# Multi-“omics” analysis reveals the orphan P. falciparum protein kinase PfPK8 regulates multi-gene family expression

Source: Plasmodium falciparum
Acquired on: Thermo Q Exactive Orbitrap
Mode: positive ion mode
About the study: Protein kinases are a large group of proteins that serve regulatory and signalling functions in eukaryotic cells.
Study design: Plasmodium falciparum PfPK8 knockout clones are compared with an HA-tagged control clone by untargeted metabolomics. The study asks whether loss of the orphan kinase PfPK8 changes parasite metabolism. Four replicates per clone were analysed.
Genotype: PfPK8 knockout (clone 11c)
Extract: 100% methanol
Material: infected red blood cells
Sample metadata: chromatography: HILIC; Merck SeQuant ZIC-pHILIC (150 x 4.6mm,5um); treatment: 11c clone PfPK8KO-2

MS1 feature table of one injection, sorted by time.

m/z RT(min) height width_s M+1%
333.064 13.24 1.1e5 14 -
131.070 13.24 1.0e5 8 -
285.070 13.24 1.0e5 27 -
85.064 13.25 1.3e5 69 -
512.283 13.25 1.3e5 10 -
212.078 13.27 1.4e5 15 -
146.118 13.29 8.0e5 14 7
518.246 13.29 2.2e5 15 33
495.102 13.29 2.2e5 26 -
340.716 13.29 1.8e5 15 -
453.275 13.29 1.7e5 22 -
160.133 13.30 5.1e5 13 -
362.076 13.32 1.1e5 23 -
352.056 13.34 2.0e5 18 -
303.068 13.34 1.3e5 19 -
446.261 13.36 5.2e5 14 -
219.026 13.36 1.9e5 14 -
188.035 13.36 1.8e5 10 -
474.123 13.37 2.1e5 38 -
768.122 13.37 1.5e5 11 -
203.053 13.39 5.7e5 16 -
223.634 13.39 3.1e5 13 -
100.112 13.39 2.2e5 9 -
255.095 13.39 2.2e5 13 -
214.101 13.39 2.2e5 19 -
235.173 13.39 2.0e5 50 -
145.049 13.39 1.7e5 16 -
123.040 13.39 1.4e5 54 -
340.192 13.39 1.3e5 27 -
129.074 13.39 1.0e5 6 -
198.097 13.41 6.2e5 20 -
632.288 13.41 5.5e5 14 26
180.087 13.41 5.2e5 16 -
490.249 13.41 2.0e5 18 -
275.160 13.41 1.6e5 18 -
327.141 13.41 1.4e5 13 -
654.270 13.42 2.6e5 13 -
331.076 13.44 2.3e5 45 -
479.272 13.44 1.4e5 12 -
447.264 13.44 1.3e5 12 -
311.124 13.44 1.1e5 16 -
314.280 13.46 1.5e5 39 -
261.119 13.46 1.4e5 13 -
220.093 13.47 1.5e5 12 -
308.129 13.47 1.5e5 24 -
362.166 13.47 1.3e5 11 -
269.074 13.49 1.6e5 10 -
247.092 13.51 1.2e6 13 10
348.115 13.51 3.0e5 8 -
340.203 13.51 1.9e5 20 -
274.188 13.51 1.5e5 14 -
451.327 13.51 1.2e5 5 -
385.181 13.51 1.1e5 8 -
316.150 13.51 1.1e5 35 -
613.416 13.51 1.0e5 19 -
220.082 13.53 1.4e5 10 -
656.159 13.53 1.1e5 13 -
350.075 13.54 6.1e5 14 11
371.056 13.54 2.4e5 16 -
718.116 13.54 1.0e5 8 -
571.308 13.56 1.6e5 15 -
559.158 13.57 7.2e5 14 27
100.112 13.57 1.9e5 4 -
318.191 13.57 1.1e5 13 -
334.259 13.57 1.1e5 11 -
136.062 13.59 9.3e5 13 4
340.216 13.59 4.8e5 11 37
717.114 13.59 4.1e5 11 -
250.049 13.59 3.1e5 31 -
732.192 13.59 2.8e5 10 -
340.315 13.59 2.5e5 9 -
212.074 13.59 2.2e5 14 -
247.128 13.59 2.1e5 14 -
1042.194 13.59 2.1e5 8 46
97.029 13.59 2.0e5 11 -
308.053 13.59 1.8e5 14 -
136.056 13.59 1.5e5 14 -
175.108 13.59 1.2e5 13 -
1064.172 13.59 1.2e5 8 -
340.327 13.59 1.2e5 8 -
87.016 13.59 1.2e5 9 -
426.048 13.61 4.7e5 15 27
655.154 13.61 4.4e5 15 -
386.026 13.61 3.3e5 15 -
134.028 13.61 2.4e5 12 -
392.033 13.61 2.4e5 17 -
677.134 13.61 2.0e5 19 -
259.093 13.61 1.6e5 10 -
739.095 13.61 1.4e5 9 -
247.104 13.61 1.3e5 16 -
462.850 13.61 1.2e5 16 -
489.267 13.62 1.1e6 12 20
596.217 13.62 4.6e5 14 30
407.110 13.62 3.7e5 14 24
303.166 13.62 3.1e5 13 -
278.107 13.62 3.1e5 13 -
413.177 13.62 1.3e5 11 -
380.166 13.62 1.1e5 7 -
453.276 13.64 1.7e5 11 -
593.244 13.64 1.1e5 10 -
315.059 13.65 3.0e5 13 -
412.304 13.65 1.4e5 11 -
97.065 13.65 1.1e5 10 -
214.091 13.67 1.3e6 28 8
212.112 13.67 8.7e5 19 -
167.034 13.67 2.5e5 28 -
193.068 13.67 1.9e5 13 -
237.063 13.67 1.7e5 9 -
422.106 13.67 1.6e5 10 -
215.128 13.67 1.4e5 16 -
340.192 13.67 1.2e5 20 -
401.176 13.67 1.2e5 8 -
299.085 13.69 5.4e5 11 31
384.150 13.69 4.6e5 14 -
406.131 13.69 3.7e5 13 -
235.022 13.69 2.1e5 11 -
146.165 13.69 2.0e5 65 -
100.112 13.69 2.0e5 8 -
307.213 13.69 1.5e5 4 -
522.277 13.69 1.3e5 6 -
479.199 13.69 1.0e5 15 -
143.070 13.69 1.0e5 13 -
219.048 13.72 8.0e5 13 13
179.055 13.74 4.1e5 13 -
230.066 13.74 2.5e5 13 -
351.250 13.74 1.5e5 6 -
197.066 13.75 1.5e5 10 -
170.042 13.77 4.6e5 11 -
290.172 13.77 2.8e5 13 -
268.164 13.77 2.1e5 11 -
248.076 13.77 1.6e5 15 -
133.050 13.77 1.3e5 12 -
349.766 13.77 1.2e5 32 -
255.059 13.79 1.6e5 9 -
155.043 13.79 1.3e5 8 -
221.042 13.79 1.0e5 10 -
553.264 13.79 1.0e5 13 -
133.061 13.80 4.7e5 14 -
566.219 13.80 1.8e5 15 -
186.016 13.80 1.1e5 6 -
364.135 13.80 1.1e5 11 -
233.077 13.82 1.0e6 12 -
205.068 13.82 5.4e5 12 -
309.129 13.82 4.6e5 18 -
340.204 13.82 3.0e5 10 -
302.565 13.82 1.8e5 8 -
212.068 13.82 1.7e5 9 -
271.033 13.82 1.4e5 7 -
277.731 13.82 1.2e5 9 -
213.178 13.82 1.2e5 18 -
356.756 13.82 1.1e5 10 -
285.069 13.83 5.8e5 9 -
340.303 13.83 4.8e5 15 39
190.071 13.83 4.2e5 12 -
148.073 13.83 3.4e5 9 -
147.065 13.83 2.5e5 11 -
129.055 13.83 2.0e5 11 -
148.050 13.83 1.8e5 7 -
453.411 13.83 1.7e5 19 -
273.052 13.83 1.4e5 7 -
508.261 13.83 1.4e5 7 -
163.075 13.83 1.2e5 9 -
335.064 13.83 1.2e5 10 -
183.086 13.85 1.1e6 17 -
200.113 13.85 3.5e5 12 -
130.966 13.85 2.3e5 18 -
347.249 13.85 1.6e5 8 -
148.040 13.85 1.4e5 19 -
196.133 13.85 1.1e5 5 -
144.065 13.85 1.0e5 11 -
682.519 13.85 1.0e5 9 -
165.076 13.87 2.0e5 13 -
366.151 13.87 1.4e5 7 -
204.098 13.87 1.2e5 9 -
454.848 13.87 1.1e5 15 -
414.292 13.87 1.1e5 9 -
686.098 13.88 8.5e5 10 33
304.114 13.88 4.8e5 9 -
301.043 13.88 3.7e5 9 -
146.980 13.88 3.6e5 63 -
245.077 13.88 3.2e5 9 -
100.112 13.88 2.6e5 24 -
253.085 13.88 2.2e5 9 -
361.207 13.88 2.1e5 9 -
342.165 13.88 2.0e5 8 -
212.078 13.88 1.9e5 17 -
212.074 13.88 1.8e5 7 -
307.213 13.88 1.8e5 10 -
702.070 13.88 1.7e5 8 -
262.050 13.88 1.6e5 6 -
150.027 13.88 1.5e5 9 -
380.130 13.88 1.4e5 8 -
686.599 13.88 1.3e5 4 -
361.228 13.88 1.2e5 5 -
410.140 13.90 8.1e5 8 18
342.141 13.90 3.7e5 14 -
227.677 13.90 2.9e5 10 -
302.135 13.90 2.0e5 42 -
90.055 13.90 1.6e5 33 -
1015.149 13.90 1.4e5 5 -
235.634 13.90 1.4e5 11 -
131.053 13.90 1.3e5 7 -
485.199 13.90 1.1e5 5 -
544.236 13.90 1.1e5 15 -
451.328 13.90 1.1e5 9 -
260.168 13.90 1.1e5 12 -
734.568 13.90 1.1e5 6 -
134.045 13.91 8.1e5 12 -
675.106 13.91 7.7e5 8 51
348.756 13.91 1.7e5 6 -
214.100 13.91 1.4e5 23 -
101.060 13.91 1.2e5 8 -
144.982 13.93 7.1e5 112 -
1006.661 13.93 4.8e5 7 86
200.201 13.93 2.9e5 201 -
133.086 13.93 1.8e5 73 -
1160.700 13.93 1.8e5 5 -
215.618 13.93 1.3e5 10 -
272.197 13.93 1.2e5 25 -
570.171 13.94 4.3e5 8 17
966.177 13.94 3.6e5 10 43
828.649 13.94 3.5e5 9 73
245.205 13.94 2.2e5 36 -
1150.714 13.94 1.8e5 16 -
184.056 13.94 1.8e5 7 -
166.027 13.94 1.7e5 13 -
303.068 13.98 1.2e6 15 15
267.098 13.98 5.6e5 11 -
667.122 13.98 5.5e5 14 -
1150.214 13.98 4.4e5 8 -
485.333 13.98 2.4e5 24 -
995.670 13.99 1.1e6 9 76
610.150 13.99 2.3e5 9 -
149.058 13.99 1.2e5 12 -
529.061 13.99 1.1e5 9 -
697.539 14.01 2.6e5 7 -
1149.212 14.02 7.7e5 9 117
392.287 14.02 6.3e5 251 -
356.255 14.02 4.6e5 7 -
136.062 14.04 9.2e5 11 -
97.029 14.04 5.3e5 7 -
299.711 14.04 5.1e5 6 -
162.021 14.04 4.8e5 13 -
223.096 14.04 4.3e5 177 -
710.310 14.04 4.2e5 13 -
198.149 14.04 3.6e5 4 -
244.154 14.04 3.1e5 207 -
1160.203 14.04 2.5e5 6 -
97.025 14.04 1.8e5 14 -
289.164 14.04 1.4e5 9 -
179.107 14.05 5.4e5 5 -
971.700 14.05 4.7e5 13 -
497.199 14.05 4.5e5 12 -
290.081 14.05 3.4e5 15 -
151.096 14.05 3.1e5 5 -
174.087 14.05 3.0e5 12 -
251.164 14.05 2.9e5 6 -
114.091 14.05 2.2e5 7 -
247.140 14.05 2.1e5 8 -
332.520 14.07 1.1e6 4 -
166.050 14.07 6.3e5 42 -
663.997 14.07 5.4e5 14 -
245.629 14.07 5.0e5 4 -
491.254 14.07 4.6e5 11 -
130.966 14.07 3.4e5 6 -
618.177 14.07 3.4e5 11 -
355.658 14.07 3.2e5 6 -
230.079 14.07 3.0e5 9 -
347.249 14.07 1.3e5 7 -
982.188 14.07 1.2e5 18 -
291.064 14.08 8.1e5 12 -
456.209 14.08 3.9e5 21 -
250.188 14.08 2.6e5 28 -
233.059 14.10 9.2e5 14 -
519.179 14.10 5.2e5 16 -
1124.740 14.10 3.7e5 6 128
245.059 14.10 2.5e5 14 -
107.911 14.10 2.0e5 11 -
313.249 14.10 1.9e5 3 -
345.078 14.11 1.1e6 12 10
214.119 14.11 3.0e5 12 -
974.202 14.11 2.1e5 8 -
425.167 14.11 1.9e5 10 -
338.182 14.13 8.0e5 15 21
946.726 14.13 2.6e5 8 -
351.252 14.13 2.1e5 4 -
498.203 14.13 2.0e5 6 -
1100.268 14.14 2.1e5 8 82
922.257 14.16 3.8e5 10 58
722.659 14.16 1.7e5 4 -
220.101 14.16 1.4e5 6 -
177.127 14.18 5.9e5 248 -
231.140 14.18 4.1e5 11 -
247.166 14.18 3.6e5 37 -
304.114 14.18 3.0e5 8 -
505.262 14.18 2.7e5 10 -
993.176 14.18 2.4e5 9 66
875.700 14.18 2.2e5 11 91
147.065 14.18 2.1e5 8 -
1029.241 14.18 1.8e5 5 -
312.090 14.18 1.7e5 15 -
462.348 14.18 1.7e5 7 -
1087.283 14.18 1.6e5 8 -
520.177 14.19 2.5e5 17 36
722.158 14.21 2.5e5 7 -
213.090 14.21 2.0e5 15 -
473.048 14.21 1.7e5 10 -
958.215 14.21 1.4e5 10 -
637.156 14.22 5.1e5 15 43
439.194 14.22 2.3e5 12 -
526.874 14.22 1.6e5 7 -
264.099 14.22 1.4e5 7 -
215.128 14.22 1.3e5 6 -
145.049 14.24 7.6e5 14 -
219.026 14.24 5.0e5 12 -
163.060 14.24 3.8e5 14 -
802.182 14.24 3.2e5 12 -
733.149 14.24 1.9e5 6 -
780.703 14.24 1.8e5 5 -
85.028 14.24 1.8e5 6 -
190.107 14.24 1.5e5 7 -
332.257 14.24 1.4e5 6 -
780.204 14.26 9.0e5 11 37
239.139 14.26 5.9e5 14 -
470.144 14.26 3.6e5 12 -
430.193 14.26 3.0e5 11 -
276.119 14.26 2.8e5 11 -
251.123 14.26 1.4e5 11 -
491.157 14.27 5.7e5 18 14
184.051 14.27 3.8e5 7 -
252.108 14.27 3.6e5 11 -
637.651 14.27 3.6e5 5 61
518.293 14.27 3.4e5 12 -
340.204 14.27 2.8e5 8 -
626.660 14.27 2.1e5 7 -
266.142 14.27 1.9e5 6 -
329.243 14.27 1.3e5 7 -
598.417 14.27 1.3e5 32 -
212.068 14.27 1.3e5 10 -
579.609 14.27 1.2e5 5 -
761.586 14.27 1.2e5 29 -
356.756 14.29 1.7e5 13 -
378.212 14.29 1.2e5 16 -
226.144 14.29 1.2e5 35 -
814.685 14.29 1.1e5 14 -
419.316 14.29 1.1e5 27 -
302.565 14.29 1.1e5 15 -
383.116 14.30 8.1e5 11 -
484.109 14.30 1.9e5 10 -
511.075 14.30 1.9e5 7 -
345.140 14.30 1.2e5 8 -
393.289 14.30 1.1e5 7 -
184.056 14.32 7.6e5 15 -
340.215 14.32 5.8e5 34 -
300.129 14.32 4.7e5 5 -
86.060 14.32 4.4e5 8 -
198.078 14.32 4.2e5 15 -
184.096 14.32 3.4e5 12 -
120.056 14.32 3.2e5 14 -
127.039 14.32 3.1e5 13 -
349.265 14.32 3.0e5 9 -
146.165 14.32 2.7e5 19 -
212.073 14.32 2.4e5 10 -
130.966 14.32 2.1e5 8 -
162.076 14.32 2.0e5 7 -
746.569 14.32 1.8e5 10 -
213.160 14.32 1.6e5 7 -
513.137 14.32 1.5e5 7 -
346.047 14.34 7.4e5 25 -
235.689 14.34 3.9e5 44 -
114.055 14.34 3.7e5 13 -
279.119 14.34 3.4e5 11 -
312.128 14.34 2.5e5 4 -
284.222 14.34 2.4e5 13 -
343.153 14.34 1.9e5 11 -
184.046 14.34 1.9e5 10 -
158.154 14.34 1.7e5 6 -
133.063 14.34 1.6e5 10 -
196.133 14.34 1.4e5 8 -
263.124 14.34 1.4e5 5 -
148.080 14.35 3.1e5 5 -
148.110 14.35 2.1e5 4 -
300.084 14.35 1.6e5 19 -
177.623 14.35 1.5e5 8 -
161.081 14.35 1.2e5 21 -
280.092 14.37 4.2e5 11 -
111.044 14.37 2.9e5 18 -
227.064 14.37 2.6e5 6 -
125.000 14.37 2.6e5 13 -
258.065 14.37 1.9e5 9 -
290.117 14.37 1.8e5 12 -
213.178 14.37 1.6e5 16 -
132.049 14.39 2.3e5 8 -
334.259 14.39 1.4e5 31 -
205.082 14.40 8.5e5 13 -
124.087 14.40 2.9e5 12 -
480.113 14.40 1.8e5 10 -
762.597 14.40 1.8e5 5 -
152.032 14.40 1.7e5 14 -
186.016 14.42 5.4e5 17 -
